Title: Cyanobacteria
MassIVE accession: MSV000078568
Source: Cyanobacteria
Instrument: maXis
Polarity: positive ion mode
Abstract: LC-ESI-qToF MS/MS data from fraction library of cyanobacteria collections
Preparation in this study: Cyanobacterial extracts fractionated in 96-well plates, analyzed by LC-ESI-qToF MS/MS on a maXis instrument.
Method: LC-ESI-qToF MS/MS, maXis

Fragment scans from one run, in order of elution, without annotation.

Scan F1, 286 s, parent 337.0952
113.9189 851
179.9610 592
198.9583 647
201.8631 869
237.1051 703
242.1206 666
257.1147 999
257.9819 629
258.2853 610
284.9597 684
300.8826 795
301.2107 795
306.9091 684
313.1925 907
317.2455 684
318.9351 869
334.2417 833
335.2280 795
335.3014 777

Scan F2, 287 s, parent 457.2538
220.0953 999
249.9211 433
257.0537 590
266.9204 482
266.9627 506
287.1371 529
298.9210 458
309.8759 421
321.1885 554
345.2109 529
368.8412 445
368.9253 482
375.3369 433
377.9015 482
406.8934 554
414.2531 494
417.4187 482
424.3353 542
425.2501 458
447.1458 614
455.1523 506
455.3177 373

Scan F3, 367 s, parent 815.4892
158.9670 726
212.1340 981
226.9443 944
288.9250 672
301.1872 726
315.7768 999
337.0986 508
345.0737 654
345.2179 817
410.2098 744
494.0335 944
505.2405 708
550.7975 690
610.9625 726
652.0285 672
682.9294 781
690.7637 817
691.7999 763
692.3600 654
729.7669 872
739.0167 817
753.7244 672
757.3405 654
765.8648 672
771.8635 799
771.9631 690
784.4217 672
785.6541 635

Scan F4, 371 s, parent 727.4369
118.0925 768
263.0981 584
279.1941 569
301.1518 522
303.1797 538
323.1470 753
340.1994 646
365.2314 615
366.1524 876
370.1544 707
432.7827 707
437.2617 569
438.7863 707
450.8667 722
452.2666 584
460.0411 646
465.2595 676
498.1334 584
501.1610 553
502.9825 569
558.3287 599
559.3261 676
571.8214 630
575.9265 538
593.7925 738
603.0184 646
611.8280 738
614.9185 569
629.3442 999
641.2581 553
645.1346 584
652.7751 569
657.3903 646
667.2762 553
678.7794 615
689.0485 630

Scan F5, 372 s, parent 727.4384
135.0581 818
226.9474 835
261.1040 672
261.1265 727
263.1630 654
273.1518 781
275.2115 727
324.8814 709
332.1174 654
334.9598 909
337.1050 691
375.1896 600
413.2185 636
421.2516 763
430.8396 654
459.0476 872
607.2542 781
610.7168 691
614.1103 709
632.4144 854
635.2498 527
640.8105 691
641.3672 727
642.4591 781
663.7545 999
708.7217 691
723.5021 727
724.4221 854
725.5153 727

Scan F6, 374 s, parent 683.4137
122.0684 727
301.1389 690
302.1414 708
308.0860 636
343.2351 654
365.1406 854
367.1437 818
405.2187 854
412.1753 727
418.8896 690
452.8176 727
455.0862 818
484.8357 999
540.1670 763
570.7899 654
578.6768 781
584.2535 636
591.8210 799
602.4426 854
679.4604 509
680.4697 781

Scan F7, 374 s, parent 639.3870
175.9548 393
186.0864 367
199.0936 999
201.0726 367
226.9474 316
232.9015 299
287.1478 342
287.3238 299
288.9266 316
303.1350 367
313.9969 350
322.8684 299
328.0062 453
337.1086 376
344.9111 393
347.1658 393
352.1116 478
363.1732 359
365.1482 418
365.2052 376
368.8809 427
389.0964 359
465.9729 316
524.8279 444
540.7916 393
545.8018 316
554.2970 384
594.7975 410
615.2747 350
636.2189 299
637.4443 359

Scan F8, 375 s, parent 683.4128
149.0928 698
158.9643 603
189.0518 650
206.8938 618
224.1822 682
246.1136 650
271.1585 682
301.1492 539
315.1897 967
326.8966 730
357.1447 698
363.1880 571
366.1220 650
366.1487 999
369.2284 571
371.1767 476
374.0281 952
402.2350 730
473.1574 587
517.3221 555
530.8172 761
532.9332 603
551.5586 872
569.7816 650
572.0595 603
586.1786 618
587.9291 603
597.3382 634
608.9712 603
644.7253 571
651.1541 888
663.4460 571
666.3661 587
672.4991 618
679.4673 714
681.7902 666

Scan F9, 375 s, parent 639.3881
158.9626 911
200.0943 736
214.8791 613
226.9171 683
233.0926 613
233.1534 718
243.1189 771
259.1199 754
331.1674 701
361.2070 736
364.1634 631
365.1472 999
366.8993 754
375.1953 858
404.8217 683
487.5648 736
506.8688 631
514.2805 824
519.3112 736
547.5648 683
553.2997 771
554.2911 491
618.4376 718
635.9270 788
636.3085 736
637.8457 683

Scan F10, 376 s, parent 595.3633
176.9436 819
180.1054 739
200.1059 699
214.1186 819
215.0895 959
262.1148 799
288.1612 959
311.1469 779
321.1793 759
331.1643 779
337.1088 879
367.9948 799
371.1628 959
388.0295 739
397.8251 839
424.8540 779
441.8817 859
460.8020 879
468.7742 919
483.0496 739
489.7654 859
492.7253 699
509.2692 999
525.2751 899
542.7561 699
545.7183 979
561.7538 859
592.4412 939
593.3456 759

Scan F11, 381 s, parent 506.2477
137.1196 505
138.0558 445
146.0826 505
150.0939 650
159.0121 469
164.1054 638
164.1272 734
171.0863 614
174.0946 686
175.1135 553
188.0680 433
192.1009 361
213.1119 529
215.0922 445
221.9381 445
235.0414 577
277.1329 433
290.2119 625
295.1557 433
323.2115 553
393.1897 433
394.8569 457
421.1980 421
421.2292 963
422.1993 542
423.1609 457
434.2831 614
436.2886 517
444.0048 493
449.2582 493
452.2752 445
478.2667 445
485.0895 517
485.1797 625
488.3519 421
504.2448 999

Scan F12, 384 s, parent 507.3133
127.0371 263
135.0559 263
141.0845 299
151.0877 379
162.0890 343
164.1199 350
188.0057 292
216.0979 314
226.9491 292
243.1204 277
259.1206 314
266.7204 255
271.1658 394
282.9152 372
288.9222 270
304.9018 336
305.1660 270
366.2410 270
371.1605 182
372.1570 270
379.3597 263
383.3045 416
402.9030 321
406.4582 379
414.0448 270
421.2160 999
422.8058 263
430.9475 314
431.1748 379
432.0762 255
434.2500 336
438.2165 270
439.1461 321
461.7942 299
469.7706 314
504.2346 284
